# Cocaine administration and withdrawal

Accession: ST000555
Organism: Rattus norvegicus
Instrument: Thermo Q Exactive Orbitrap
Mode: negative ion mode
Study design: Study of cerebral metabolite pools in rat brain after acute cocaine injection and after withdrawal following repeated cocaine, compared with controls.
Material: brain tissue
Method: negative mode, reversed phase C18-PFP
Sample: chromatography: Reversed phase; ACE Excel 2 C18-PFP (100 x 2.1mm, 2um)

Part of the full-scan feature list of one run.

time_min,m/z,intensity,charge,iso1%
1.80,971.4,6.4e3,-,-
1.81,187.1,6.3e3,-,-
1.82,243.0,3.5e4,-,-
1.82,153.0,2.3e4,-,-
1.82,489.1,1.4e4,-,-
1.82,483.9,1.2e4,1,27
1.82,652.9,8.8e3,-,-
1.82,491.1,5.9e3,-,-
1.82,505.0,5.9e3,-,-
1.82,474.2,5.2e3,-,-
1.83,374.1,1.2e4,-,-
1.83,443.2,5.8e3,-,-
1.83,364.2,3.5e4,-,-
1.83,873.0,7.0e3,-,-
1.83,593.0,6.3e3,1,49
1.84,341.1,1.2e4,1,21
1.84,270.1,8.7e3,1,27
1.84,284.2,6.7e3,-,-
1.85,304.2,7.2e3,-,-
1.85,286.1,5.3e3,-,-
1.85,257.1,5.2e3,-,-
1.86,192.1,8.7e3,-,-
1.87,530.4,1.4e4,1,35
1.87,728.4,7.7e3,-,-
1.87,488.1,1.4e4,-,-
1.87,356.1,1.2e4,-,-
1.87,241.1,1.0e4,-,-
1.87,284.9,9.6e3,-,-
1.87,125.0,6.6e3,-,-
1.87,300.2,5.4e3,-,-
1.88,414.2,1.6e4,1,35
1.88,337.0,1.2e4,-,-
1.88,283.2,1.1e4,-,-
1.88,686.3,8.7e3,1,57
1.88,520.3,8.2e3,-,-
1.88,349.2,6.3e3,-,-
1.88,651.3,5.8e3,-,-
1.88,613.4,5.6e3,-,-
1.89,215.1,4.0e4,-,-
1.89,526.2,3.3e4,1,47
1.89,331.1,2.9e4,-,-
1.89,332.2,2.5e4,1,32
1.89,715.3,2.4e4,1,45
1.89,253.1,2.2e4,-,-
1.89,385.2,1.7e4,1,39
1.89,551.2,1.3e4,1,44
1.89,231.1,1.1e4,-,-
1.89,315.2,9.5e3,-,-
1.89,387.2,9.4e3,-,-
1.89,542.4,8.9e3,1,37
1.89,499.2,8.8e3,1,32
1.89,307.1,7.4e3,-,-
1.89,239.0,6.6e3,-,-
1.89,338.1,6.0e3,-,-
1.89,529.3,5.9e3,-,-
1.89,492.3,5.5e3,-,-
1.89,402.2,5.3e3,-,-
1.89,355.2,5.3e3,-,-
1.90,345.1,2.9e4,1,28
1.90,218.1,2.7e4,-,-
1.90,358.2,2.6e4,1,37
1.90,540.4,2.6e4,-,-
1.90,308.2,2.4e4,-,-
1.90,249.1,2.2e4,1,30
1.90,894.4,1.3e4,-,-
1.90,367.2,1.3e4,-,-
1.90,187.1,1.3e4,-,-
1.90,596.3,1.2e4,1,43
1.90,154.1,1.2e4,-,-
1.90,344.3,8.8e3,-,-
1.90,521.2,8.1e3,-,-
1.90,170.2,7.1e3,-,-
1.90,560.2,7.0e3,1,52
1.90,580.2,6.7e3,1,39
1.90,388.2,6.5e3,-,-
1.90,316.2,6.0e3,-,-
1.90,735.4,5.9e3,1,74
1.90,556.3,5.8e3,-,-
1.90,465.2,5.7e3,-,-
1.90,755.6,5.5e3,-,-
1.90,753.4,5.5e3,-,-
1.90,940.5,5.3e3,-,-
1.90,245.1,3.8e4,1,20
1.90,272.1,2.2e4,-,-
1.90,311.1,1.8e4,1,23
1.90,379.2,1.4e4,1,16
1.90,858.6,1.3e4,1,24
1.90,592.2,6.6e3,-,-
1.91,240.1,1.1e4,-,-
1.91,523.2,8.7e3,-,-
1.91,743.3,7.9e3,1,46
1.91,361.1,7.2e3,-,-
1.91,210.1,5.6e3,-,-
1.91,991.3,5.3e3,-,-
1.92,369.1,3.4e4,1,31
1.92,301.2,1.3e4,1,25
1.92,901.0,8.6e3,1,38
1.92,314.2,7.1e3,-,-
1.92,463.3,6.8e3,1,39
1.92,524.3,6.5e3,-,-
